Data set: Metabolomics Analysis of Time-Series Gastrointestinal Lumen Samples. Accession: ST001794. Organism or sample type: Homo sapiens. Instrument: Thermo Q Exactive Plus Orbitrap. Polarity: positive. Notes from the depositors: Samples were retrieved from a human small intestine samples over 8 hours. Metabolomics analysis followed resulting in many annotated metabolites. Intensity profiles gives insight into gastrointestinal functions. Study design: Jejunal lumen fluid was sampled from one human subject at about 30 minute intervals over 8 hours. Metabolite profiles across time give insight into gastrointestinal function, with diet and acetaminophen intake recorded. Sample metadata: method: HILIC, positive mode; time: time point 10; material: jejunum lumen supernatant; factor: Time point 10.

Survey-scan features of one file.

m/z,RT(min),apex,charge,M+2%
119.0858,4.88,2.6e6,1,-
103.8239,4.88,1.3e6,-,-
116.8348,4.88,1.3e6,-,-
79.0543,4.88,1.2e6,-,-
81.0700,4.88,1.0e6,-,-
304.1804,4.88,8.7e5,-,-
116.8374,4.88,8.7e5,-,-
95.0857,4.88,8.5e5,-,-
175.1486,4.88,7.0e5,-,-
149.1329,4.88,6.8e5,-,-
177.1280,4.88,6.6e5,-,-
173.1328,4.88,5.9e5,-,-
99.9576,4.88,5.9e5,-,-
163.1121,4.88,3.8e5,-,-
429.8404,4.88,3.0e5,-,-
434.8034,4.88,2.9e5,-,-
103.5753,4.89,2.7e6,-,-
159.1172,4.89,1.1e6,-,-
103.8261,4.89,8.2e5,-,-
433.1497,4.89,3.9e5,-,-
508.3977,4.89,3.5e5,-,-
450.1542,4.90,1.3e6,-,-
108.3288,4.90,1.2e6,-,-
93.0701,4.90,1.1e6,-,-
321.2583,4.90,9.6e5,-,-
142.0780,4.90,6.1e5,-,-
451.5051,4.90,3.8e5,-,-
171.1170,4.90,3.6e5,-,-
110.2927,4.90,3.4e5,-,-
495.3619,4.90,2.9e5,-,-
108.3264,4.90,1.9e6,-,-
107.0858,4.90,1.5e6,-,-
103.0544,4.90,6.8e5,-,-
449.3384,4.90,3.5e5,-,-
436.3236,4.90,3.1e5,-,-
147.1171,4.91,1.2e6,-,-
356.2436,4.92,5.2e5,-,-
481.3648,4.93,4.1e5,-,-
214.1018,4.94,7.5e5,-,-
465.3334,4.94,4.8e5,-,-
225.0697,4.94,4.1e5,-,-
484.3633,4.94,3.6e5,-,-
367.1297,4.95,4.5e5,-,-
412.2856,4.95,4.1e5,-,-
506.3308,4.95,9.4e5,-,-
142.0780,4.97,8.2e5,-,-
84.0809,4.97,7.5e5,-,-
113.0799,4.97,4.4e5,-,-
115.0545,4.97,2.2e6,-,-
131.0858,4.97,1.7e6,-,-
143.0858,4.97,1.4e6,-,-
141.0701,4.97,1.2e6,-,-
155.0858,4.97,9.9e5,-,-
169.1015,4.97,9.3e5,-,-
215.1801,4.97,7.5e5,-,-
214.1460,4.97,5.3e5,-,-
494.3599,4.98,1.2e6,-,-
157.1015,4.98,8.8e5,-,-
481.3645,4.98,3.4e5,-,-
128.0623,4.99,2.2e6,-,-
451.4964,4.99,7.7e5,-,-
116.0622,4.99,6.6e5,-,-
194.1180,4.99,5.9e5,-,-
183.1172,4.99,3.3e5,-,-
121.1015,4.99,3.1e5,-,-
110.2946,4.99,3.0e5,-,-
112.8315,5.00,1.9e6,-,-
451.1514,5.00,9.9e5,-,-
304.1788,5.00,7.9e5,-,-
161.1328,5.00,7.6e5,-,-
106.0734,5.00,2.9e5,-,-
510.3817,5.00,1.5e6,-,-
452.9717,5.00,6.8e5,-,-
211.1486,5.00,6.4e5,-,-
450.5049,5.01,2.0e6,-,-
447.6959,5.01,7.6e5,-,-
286.2019,5.01,5.7e5,-,-
411.0955,5.03,3.6e5,-,-
152.1073,5.04,1.8e6,-,-
180.1023,5.04,7.5e5,-,-
300.1350,5.04,5.0e5,-,-
299.1397,5.04,4.4e5,-,-
431.2990,5.04,3.8e5,-,-
488.2783,5.04,3.0e5,-,-
368.1331,5.04,2.9e5,-,-
216.1024,5.05,1.3e6,1,-
225.0697,5.05,5.9e5,-,-
367.1298,5.05,5.5e5,-,-
228.1964,5.05,4.5e5,-,-
484.3639,5.05,3.7e5,-,-
246.1130,5.05,3.5e5,-,-
223.0542,5.06,6.4e5,-,-
305.1615,5.06,5.7e5,-,-
226.1809,5.06,4.1e5,-,-
379.2964,5.06,3.6e5,-,-
254.1241,5.06,3.5e5,-,-
473.3081,5.06,2.9e5,-,-
240.1602,5.06,2.9e5,-,-
60.0447,5.06,1.2e6,-,-
192.0659,5.06,6.2e5,-,-
